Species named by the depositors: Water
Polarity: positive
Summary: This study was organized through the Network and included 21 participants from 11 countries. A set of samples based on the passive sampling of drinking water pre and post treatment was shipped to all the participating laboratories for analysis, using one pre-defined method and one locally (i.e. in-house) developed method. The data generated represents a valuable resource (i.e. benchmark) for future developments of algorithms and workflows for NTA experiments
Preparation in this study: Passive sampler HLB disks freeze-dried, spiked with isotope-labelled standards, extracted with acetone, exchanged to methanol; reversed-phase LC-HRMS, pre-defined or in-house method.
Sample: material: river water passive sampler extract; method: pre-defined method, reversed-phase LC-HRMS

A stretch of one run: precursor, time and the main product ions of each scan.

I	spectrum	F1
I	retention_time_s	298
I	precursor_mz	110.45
58.064[100]
59.072[31]
65.039[5]
77.036[4]
77.038[3]
93.043[3]
55.054[3]
70.062[3]
56.941[2]
62.929[2]
55.051[2]
72.936[2]
79.055[2]
56.938[2]
86.096[2]
55.933[2]
56.049[2]
67.052[2]
66.035[1]
66.032[1]
53.038[1]
51.023[1]
91.051[1]
72.934[1]
92.049[1]
86.094[1]
79.051[1]
80.048[1]
57.042[1]
51.021[1]
69.044[1]
70.068[1]
96.079[1]

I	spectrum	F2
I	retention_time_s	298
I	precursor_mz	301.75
116.105[100]
116.108[90]
56.049[40]
72.079[28]
74.059[27]
98.093[18]
291.174[16]
291.167[15]
190.081[15]
116.114[14]
190.087[13]
232.093[13]
232.099[12]
117.110[12]
295.169[12]
161.105[10]
148.073[9]
295.162[9]
74.064[9]
98.100[9]
161.111[8]
194.081[8]
295.157[8]
152.066[7]
152.075[7]
72.085[7]
152.070[6]
161.102[6]
117.113[6]
232.104[6]
58.064[5]
290.179[5]
295.152[5]
148.080[5]
295.177[5]
194.075[5]

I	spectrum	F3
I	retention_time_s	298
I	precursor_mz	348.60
256.064[100]
213.019[27]
257.064[15]
212.037[13]
329.151[12]
177.075[6]
258.067[5]
258.053[5]
133.051[4]
214.022[4]
327.081[3]
330.158[3]
100.108[2]
331.138[2]
98.982[2]
241.038[2]
89.056[2]
134.031[2]
207.066[2]
203.052[2]
331.166[2]
134.057[2]
74.094[2]

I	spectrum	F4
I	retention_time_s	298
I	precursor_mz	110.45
58.064[100]
59.072[21]
65.036[4]
77.037[3]
65.040[3]
56.941[3]
93.045[3]
93.041[2]
55.933[2]
66.031[2]
66.033[2]
62.929[2]
62.926[2]
60.075[1]
55.052[1]
72.937[1]
77.043[1]
86.093[1]
55.055[1]
93.047[1]
72.935[1]
91.051[1]
56.049[1]
55.935[1]
67.053[1]
70.063[1]
79.051[1]
79.054[1]
70.061[1]
92.047[1]
51.023[1]

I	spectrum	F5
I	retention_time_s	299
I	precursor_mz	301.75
116.106[100]
116.109[71]
56.049[54]
72.080[45]
74.060[31]
72.082[27]
98.094[25]
291.170[24]
148.072[21]
190.085[20]
291.162[17]
232.093[16]
117.108[15]
290.183[12]
291.174[12]
161.105[12]
232.099[12]
111.113[11]
232.106[11]
295.164[10]
148.075[10]
291.181[10]
295.157[9]
120.077[9]
295.172[9]
117.105[8]
58.064[8]
190.095[8]
292.174[8]
152.070[8]
120.083[8]
72.085[8]
152.073[7]
194.083[7]
69.066[7]
110.059[7]

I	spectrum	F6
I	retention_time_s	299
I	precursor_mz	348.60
256.064[100]
213.019[23]
212.038[15]
329.151[14]
212.034[12]
257.064[12]
329.156[11]
329.161[8]
257.071[7]
177.073[7]
257.058[6]
258.060[6]
212.043[6]
177.079[5]
327.078[4]
258.065[4]
327.073[4]
213.035[4]
330.150[4]
133.050[3]
214.026[3]
100.112[3]
327.086[3]
330.155[3]
214.022[2]
341.150[2]
203.052[2]
330.178[2]
241.034[2]
214.016[2]
326.969[2]
339.141[2]
215.031[2]
133.053[2]
241.040[2]
337.130[2]

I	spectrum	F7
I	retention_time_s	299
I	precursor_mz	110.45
58.064[100]
59.073[19]
59.071[18]
77.037[4]
93.042[4]
56.942[4]
65.037[4]
93.045[3]
55.052[2]
55.933[2]
67.053[2]
66.032[2]
62.928[2]
51.023[2]
72.934[1]
91.051[1]
72.937[1]
86.095[1]
86.097[1]
56.049[1]
55.056[1]
79.051[1]
69.043[1]
69.034[1]
70.063[1]
77.041[1]
79.055[1]

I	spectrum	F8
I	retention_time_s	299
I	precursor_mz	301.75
116.106[100]
56.047[37]
72.080[28]
74.058[22]
190.089[20]
98.096[18]
291.170[14]
161.103[14]
152.072[12]
161.111[12]
232.097[12]
148.072[11]
295.167[10]
117.107[9]
69.068[8]
295.111[7]
194.077[6]
58.065[6]
111.113[6]
120.079[6]
157.098[6]
220.096[6]
272.157[6]
160.073[4]

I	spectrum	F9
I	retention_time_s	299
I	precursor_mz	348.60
256.061[100]
213.021[20]
329.151[15]
257.067[14]
212.034[13]
258.060[6]
327.084[5]
177.079[4]
337.135[4]
330.150[4]
214.026[3]
133.051[3]
241.040[3]
203.054[3]
73.046[3]
331.151[3]
326.962[3]
338.136[3]
134.033[2]
339.141[2]
215.023[2]
100.112[2]
328.082[2]

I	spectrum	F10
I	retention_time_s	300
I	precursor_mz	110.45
58.064[100]
59.072[29]
65.037[5]
65.035[4]
56.940[4]
77.038[3]
77.036[3]
55.052[3]
72.935[3]
66.033[3]
93.042[2]
79.052[2]
62.928[2]
55.932[2]
51.022[2]
86.095[2]
55.934[1]
70.065[1]
56.050[1]
91.051[1]
66.035[1]
69.044[1]
92.048[1]
79.050[1]
69.041[1]
70.062[1]
67.052[1]
55.018[1]
62.930[1]
55.016[1]
60.075[1]

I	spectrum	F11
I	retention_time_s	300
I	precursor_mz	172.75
70.063[100]
135.041[73]
107.048[63]
135.044[58]
55.054[50]
132.098[46]
88.074[44]
77.037[36]
88.072[31]
58.063[29]
118.084[29]
132.103[27]
55.050[27]
150.110[27]
56.047[26]
67.051[24]
56.941[24]
79.051[22]
91.051[22]
118.087[22]
58.065[21]
128.047[20]
56.939[17]
91.055[17]
55.056[16]
156.079[15]
81.067[15]
79.056[15]
65.037[14]
105.064[14]
115.051[14]
114.093[14]
77.042[13]
130.066[13]
105.069[13]
156.076[13]

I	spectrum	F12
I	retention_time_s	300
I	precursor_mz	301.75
116.105[100]
116.109[67]
74.059[38]
56.049[32]
72.079[27]
190.087[22]
98.093[20]
72.082[19]
190.081[18]
291.162[13]
232.099[13]
190.091[12]
56.044[12]
291.174[11]
291.167[10]
74.062[10]
232.093[10]
148.072[10]
161.107[10]
295.172[10]
295.167[9]
117.108[9]
152.066[9]
148.077[8]
232.087[8]
291.181[8]
295.159[8]
58.063[7]
161.102[7]
152.063[7]
152.070[7]
110.056[6]
120.080[6]
272.169[6]
300.129[6]
194.081[6]

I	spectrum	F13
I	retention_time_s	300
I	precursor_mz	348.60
256.064[100]
213.021[27]
329.153[19]
212.036[12]
257.069[12]
326.967[7]
177.077[7]
258.062[7]
327.078[5]
203.048[5]
133.051[5]
337.130[4]
258.071[4]
330.155[4]
330.168[3]
341.155[3]
214.020[3]
241.038[3]
220.075[3]
339.138[3]

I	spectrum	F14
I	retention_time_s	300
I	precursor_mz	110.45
58.064[100]
59.072[28]
65.037[7]
77.038[4]
79.054[4]
55.054[3]
93.045[3]
56.941[3]
93.041[3]
62.929[2]
66.034[2]
55.933[2]
72.936[2]
86.095[2]
69.041[2]
70.063[2]
67.052[2]
91.051[2]
67.054[2]
51.024[1]
86.092[1]
80.048[1]
56.944[1]
53.040[1]
51.022[1]
91.055[1]
69.045[1]
60.077[1]
96.079[1]
69.068[1]
66.032[1]
55.016[1]
51.020[1]
56.050[1]
56.047[1]
93.050[1]

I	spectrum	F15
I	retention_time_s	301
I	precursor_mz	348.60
256.061[100]
256.066[87]
213.021[22]
212.038[17]
329.156[16]
257.069[15]
329.151[11]
257.062[11]
212.043[9]
327.068[8]
177.073[7]
327.078[7]
329.141[6]
329.164[6]
133.051[6]
258.065[6]
203.048[5]
214.022[5]
337.135[5]
177.079[5]
207.066[5]
214.026[5]
258.056[5]
337.140[5]
203.054[4]
267.001[4]
326.967[4]
337.122[4]
337.150[4]
326.962[4]
339.128[4]
215.017[4]
327.960[4]
177.083[4]
241.042[4]
330.155[4]

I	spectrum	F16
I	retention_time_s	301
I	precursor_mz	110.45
58.064[100]
59.072[25]
65.036[5]
56.942[4]
93.045[4]
77.037[3]
55.052[3]
62.927[2]
79.052[2]
79.055[2]
70.065[2]
72.937[2]
91.053[2]
55.934[2]
80.046[1]
51.022[1]
69.066[1]
69.043[1]
53.037[1]
56.047[1]
86.092[1]
56.944[1]
66.032[1]
55.016[1]
86.096[1]
69.068[1]
67.054[1]
92.048[1]

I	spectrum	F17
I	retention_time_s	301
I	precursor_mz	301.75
116.105[100]
56.048[50]
74.059[36]
72.079[34]
291.164[25]
98.093[25]
232.091[16]
190.083[15]
148.073[14]
232.101[13]
295.164[13]
152.068[13]
161.103[11]
117.105[11]
297.128[11]
164.915[9]
271.141[9]
290.171[9]
292.166[9]
296.185[9]
300.136[9]

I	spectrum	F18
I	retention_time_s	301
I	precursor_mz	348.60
256.061[100]
213.023[18]
213.016[18]
329.151[15]
329.145[12]
212.034[12]
327.081[12]
212.038[11]
327.073[9]
257.057[9]
257.064[8]
213.012[8]
257.071[8]
337.132[8]
203.049[7]
326.964[7]
258.057[7]
327.967[7]
203.053[6]
177.079[5]
341.154[5]
258.062[5]
339.156[5]
330.162[5]
210.072[5]
337.139[5]
328.074[5]
327.065[4]
133.051[4]
258.069[4]
330.150[4]
328.079[4]
164.917[4]
177.073[4]
330.170[4]
214.020[4]

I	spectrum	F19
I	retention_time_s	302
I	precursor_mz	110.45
58.064[100]
59.072[23]
65.036[7]
65.038[5]
56.941[4]
93.043[3]
77.037[3]
79.053[3]
55.054[3]
93.046[3]
56.047[2]
56.943[2]
55.934[2]
55.052[2]
66.033[2]
65.034[2]
72.936[2]
91.051[2]
62.929[2]
70.065[2]
62.925[2]
79.050[2]
53.038[2]
66.035[2]
51.022[2]
51.020[1]
97.065[1]
86.100[1]
67.052[1]
69.068[1]
70.062[1]
92.049[1]
86.097[1]
69.043[1]
60.076[1]
69.045[1]

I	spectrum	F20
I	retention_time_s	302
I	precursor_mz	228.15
93.069[100]
93.066[66]
91.053[65]
79.053[60]
77.036[54]
55.053[52]
107.048[46]
58.063[42]
111.042[40]
121.063[38]
165.054[38]
165.051[37]
135.042[37]
224.127[36]
56.047[36]
83.047[33]
121.066[33]
155.067[32]
77.041[32]
119.048[31]
119.084[30]
120.055[29]
103.051[28]
111.039[28]
121.060[27]
130.066[27]
103.055[27]
130.063[25]
119.045[24]
60.078[23]
122.062[23]
224.132[23]
165.058[22]
119.053[22]
158.060[22]
149.059[22]

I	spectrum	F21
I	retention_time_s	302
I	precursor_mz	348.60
256.061[100]
257.068[26]
213.021[24]
212.032[15]
257.064[15]
212.038[15]
329.158[11]
213.029[10]
329.151[10]
258.062[8]
203.045[8]
339.140[8]
341.113[8]
203.049[8]
327.081[7]
327.073[7]
177.077[7]
326.956[7]
329.145[7]
337.137[7]
215.023[7]
329.138[7]
177.080[6]
337.145[6]
339.150[6]
330.155[6]
326.964[6]
329.163[6]
330.173[6]
330.165[6]
73.045[6]
331.153[6]
327.088[5]
339.135[5]
257.080[5]
343.156[5]

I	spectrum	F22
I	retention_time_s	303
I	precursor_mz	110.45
58.064[100]
59.072[23]
65.036[6]
77.037[4]
59.066[3]
93.045[3]
55.052[3]
79.052[3]
93.040[3]
62.929[3]
69.069[2]
56.940[2]
91.053[2]
56.942[2]
72.937[2]
72.935[2]
65.041[2]
51.022[2]
79.056[2]
69.066[2]
86.095[1]
77.033[1]
93.049[1]
66.032[1]
53.038[1]
56.047[1]
56.050[1]
55.933[1]
55.931[1]
70.063[1]
64.926[1]
67.053[1]
55.935[1]
67.055[1]

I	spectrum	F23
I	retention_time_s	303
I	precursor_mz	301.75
116.105[100]
116.102[46]
72.079[37]
74.059[32]
56.047[31]
98.096[25]
190.091[25]
56.051[21]
72.081[21]
290.183[21]
232.095[20]
190.083[19]
291.174[18]
98.093[15]
295.162[15]
111.113[15]
58.064[15]
74.056[14]
291.167[14]
152.071[13]
271.141[13]
297.130[13]
69.067[11]
72.084[11]
148.070[11]
161.105[11]
161.107[11]
161.110[11]
164.928[11]
291.184[11]
295.152[11]
295.171[11]
297.143[11]
297.186[11]
297.203[11]
298.136[11]

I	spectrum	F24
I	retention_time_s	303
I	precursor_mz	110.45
58.064[100]
59.071[22]
59.073[20]
65.037[5]
77.037[3]
77.035[3]
55.052[3]
72.935[3]
93.042[3]
93.046[3]
56.941[3]
56.939[3]
66.032[2]
86.096[2]
62.926[2]
62.929[2]
79.052[2]
91.053[2]
53.037[2]
70.063[2]
80.048[2]
55.933[2]
92.049[2]
67.052[2]
51.021[2]
86.093[2]
69.069[1]
69.043[1]
67.055[1]
51.023[1]
66.034[1]
69.045[1]
56.048[1]
79.056[1]
68.047[1]

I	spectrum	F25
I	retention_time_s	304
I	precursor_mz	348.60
256.063[100]
213.023[36]
212.036[24]
329.148[21]
213.017[21]
327.073[20]
257.066[19]
337.129[18]
212.042[17]
327.086[16]
257.062[16]
327.078[15]
257.073[14]
326.966[14]
329.158[14]
329.153[14]
213.012[13]
345.133[13]
214.022[12]
203.051[12]
327.065[11]
331.148[11]
339.148[11]
258.060[10]
329.140[10]
326.959[10]
203.045[10]
326.972[9]
73.049[9]
339.132[9]
328.079[9]
256.084[9]
339.138[9]
335.109[9]
73.044[8]
150.049[8]

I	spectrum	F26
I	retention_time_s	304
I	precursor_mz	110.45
58.064[100]
59.071[24]
65.038[6]
56.940[4]
77.036[4]
55.052[3]
93.043[3]
79.051[3]
62.928[3]
51.022[2]
77.040[2]
72.935[2]
70.066[2]
66.032[2]
55.055[2]
55.933[2]
66.034[2]
91.054[2]
69.069[2]
70.064[2]
86.094[2]
86.097[2]
56.049[2]
67.052[1]
92.049[1]
55.017[1]
67.054[1]
60.076[1]
69.043[1]
53.039[1]
66.041[1]
56.046[1]
80.048[1]

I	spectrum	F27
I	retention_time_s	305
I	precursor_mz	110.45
58.064[100]
59.071[24]
65.036[6]
55.054[4]
56.940[4]
79.052[3]
77.036[3]
77.038[3]
55.933[3]
65.040[3]
72.936[3]
93.042[3]
62.926[3]
93.045[3]
56.942[2]
70.062[2]
77.033[2]
62.930[2]
51.021[1]
67.054[1]
86.095[1]
69.067[1]
91.053[1]
67.052[1]
66.032[1]
64.924[1]
55.942[1]
66.035[1]
96.079[1]
55.016[1]
97.967[1]
93.049[1]
69.043[1]
51.023[1]
69.069[1]
68.048[1]

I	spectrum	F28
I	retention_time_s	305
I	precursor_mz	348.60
256.066[100]
256.057[60]
327.079[29]
213.019[28]
212.036[22]
212.043[22]
213.025[21]
329.154[18]
327.073[16]
326.964[16]
257.069[16]
213.013[15]
329.161[15]
203.056[15]
256.075[15]
203.048[15]
257.062[14]
327.068[14]
327.086[13]
257.073[13]
329.148[12]
327.965[12]
329.143[11]
341.150[11]
326.972[11]
73.045[11]
257.078[10]
185.040[10]
212.028[10]
214.020[10]
229.096[10]
266.999[10]
177.083[10]
258.065[10]
326.959[10]
327.091[10]

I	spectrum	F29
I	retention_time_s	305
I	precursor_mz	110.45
58.064[100]
59.071[23]
65.038[6]
93.046[5]
93.042[3]
62.928[3]
56.942[3]
55.053[3]
55.933[3]
77.037[2]
72.936[2]
77.035[2]
79.052[2]
55.051[2]
60.075[2]
70.063[2]
69.068[2]
67.054[2]
69.045[2]
51.020[1]
67.052[1]
86.095[1]
66.032[1]
70.066[1]
91.050[1]
91.053[1]
91.054[1]
77.041[1]
65.042[1]

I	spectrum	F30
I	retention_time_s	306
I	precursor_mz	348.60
256.061[100]
256.066[71]
213.021[40]
327.073[40]
327.084[26]
329.153[25]
327.078[24]
326.967[22]
73.044[19]
212.036[19]
212.032[19]
326.972[18]
213.029[17]
215.027[15]
329.143[15]
203.051[15]
257.062[15]
326.959[14]
203.055[14]
341.155[14]
329.161[14]
258.071[14]
337.112[14]
337.119[14]
177.075[13]
257.057[13]
257.071[13]
257.073[13]
258.065[13]
331.125[13]
333.139[13]
335.153[13]
337.130[13]
337.135[13]
337.155[13]
339.143[13]

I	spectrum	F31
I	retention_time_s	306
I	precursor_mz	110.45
58.064[100]
59.072[25]
65.037[6]
55.053[4]
56.941[3]
93.042[3]
77.037[3]
93.045[3]
62.929[3]
72.936[2]
55.051[2]
70.062[2]
55.931[2]
55.934[2]
91.051[1]
92.049[1]
51.023[1]
93.047[1]
70.067[1]
60.079[1]
79.054[1]
79.051[1]
67.053[1]
91.055[1]
86.093[1]
86.096[1]
77.042[1]
66.034[1]
56.049[1]
102.128[1]
56.045[1]

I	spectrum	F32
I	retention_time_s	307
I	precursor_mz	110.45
58.064[100]
59.072[33]
56.940[6]
65.036[5]
65.038[4]
62.929[3]
77.037[3]
55.052[3]
55.932[3]
93.041[3]
93.043[2]
79.054[2]
56.047[2]
79.051[2]
72.937[2]
51.022[2]
77.040[2]
72.935[2]
67.051[2]
69.068[2]
66.033[2]
55.934[2]
62.931[2]
56.944[1]
86.096[1]
70.063[1]
64.925[1]
96.079[1]
66.029[1]
92.047[1]
57.934[1]
69.041[1]
91.050[1]
102.125[1]
51.024[1]
67.053[1]

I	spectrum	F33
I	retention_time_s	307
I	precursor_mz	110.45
58.064[100]
59.072[28]
65.038[6]
56.941[4]
59.067[4]
93.045[3]
93.042[3]
77.038[3]
62.927[3]
72.935[3]
55.052[3]
55.933[3]
72.937[3]
67.054[2]
65.041[2]
86.095[2]
79.051[2]
51.020[2]
79.055[2]
69.069[2]
66.034[2]
70.063[2]
60.074[2]
66.032[2]
56.048[2]
57.935[2]
51.022[1]
72.940[1]
67.051[1]
57.933[1]
69.044[1]
53.036[1]
72.079[1]
91.051[1]
80.045[1]
70.067[1]

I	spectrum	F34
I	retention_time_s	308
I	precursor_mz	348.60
256.061[100]
256.066[60]
327.078[48]
327.089[24]
327.071[23]
328.085[23]
203.049[21]
213.025[19]
212.036[18]
339.143[18]
326.967[17]
213.019[16]
326.974[16]
339.138[15]
212.040[14]
326.962[14]
331.122[13]
329.143[13]
73.044[13]
133.050[13]
203.041[13]
203.055[13]
203.057[13]
213.029[13]
257.064[13]
257.069[13]
328.079[13]
329.148[13]
329.158[13]
329.161[13]
336.138[13]
337.119[13]
337.122[13]
341.165[13]
177.081[10]
328.965[10]

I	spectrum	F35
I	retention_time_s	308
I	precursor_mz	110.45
58.064[100]
59.072[25]
65.037[6]
77.037[5]
56.941[5]
62.928[4]
93.043[4]
55.932[3]
55.052[2]
55.935[2]
72.935[2]
79.054[2]
77.040[2]
66.032[2]
91.053[2]
51.022[2]
57.935[2]
56.049[1]
70.063[1]
86.097[1]
67.051[1]
67.053[1]
69.044[1]
53.038[1]
95.060[1]

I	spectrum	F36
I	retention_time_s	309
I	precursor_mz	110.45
58.064[100]
59.072[20]
56.940[5]
65.036[5]
65.038[4]
62.928[3]
55.933[3]
77.036[2]
93.043[2]
55.052[2]
55.055[2]
79.052[2]
70.062[2]
93.046[2]
51.022[2]
72.936[2]
72.934[1]
67.053[1]
56.049[1]
66.032[1]
70.065[1]
92.048[1]
53.037[1]
86.095[1]
71.929[1]
55.936[1]
91.054[1]
57.933[1]
79.055[1]
64.924[1]

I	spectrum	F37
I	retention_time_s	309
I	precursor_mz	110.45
58.064[100]
59.072[24]
65.037[5]
93.042[4]
56.940[4]
65.040[4]
62.929[4]
77.037[3]
93.045[3]
77.035[2]
55.933[2]
66.033[2]
55.053[2]
64.926[2]
72.936[2]
72.934[2]
64.924[2]
93.039[2]
86.096[1]
69.043[1]
70.063[1]
86.093[1]
66.041[1]
79.052[1]
79.055[1]
56.048[1]
91.050[1]
51.021[1]
57.936[1]
91.053[1]
91.055[1]
67.052[1]
62.933[1]
55.937[1]
92.045[1]

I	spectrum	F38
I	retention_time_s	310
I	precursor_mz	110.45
58.064[100]
59.072[21]
65.037[5]
72.936[4]
56.940[4]
62.929[4]
77.037[3]
56.942[3]
93.046[3]
93.043[2]
55.053[2]
55.051[2]
72.934[2]
55.933[2]
66.033[2]
79.054[2]
91.050[2]
69.045[2]
66.031[2]
91.054[1]
51.022[1]
72.939[1]
51.020[1]
53.038[1]
70.065[1]
92.047[1]
86.096[1]
65.042[1]

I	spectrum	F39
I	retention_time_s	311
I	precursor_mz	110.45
58.064[100]
59.072[25]
65.037[6]
56.940[5]
62.929[4]
93.043[4]
55.936[3]
77.036[3]
55.933[2]
55.931[2]
72.935[2]
72.938[2]
55.052[2]
66.033[2]
79.052[2]
67.053[2]
86.096[2]
51.023[2]
51.021[1]
91.053[1]
92.049[1]
70.062[1]
79.050[1]
86.092[1]
70.066[1]
72.932[1]
82.051[1]
56.047[1]
64.928[1]

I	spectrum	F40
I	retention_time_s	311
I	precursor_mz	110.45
58.064[100]
59.072[23]
65.038[5]
56.940[3]
55.932[3]
55.052[3]
62.926[3]
77.036[3]
93.043[3]
62.929[2]
93.047[2]
72.937[2]
77.041[2]
70.062[2]
79.054[2]
91.051[2]
86.095[2]
72.935[2]
51.022[2]
64.926[1]
66.032[1]
57.933[1]
69.044[1]
92.048[1]
55.056[1]
56.049[1]
53.037[1]
91.057[1]
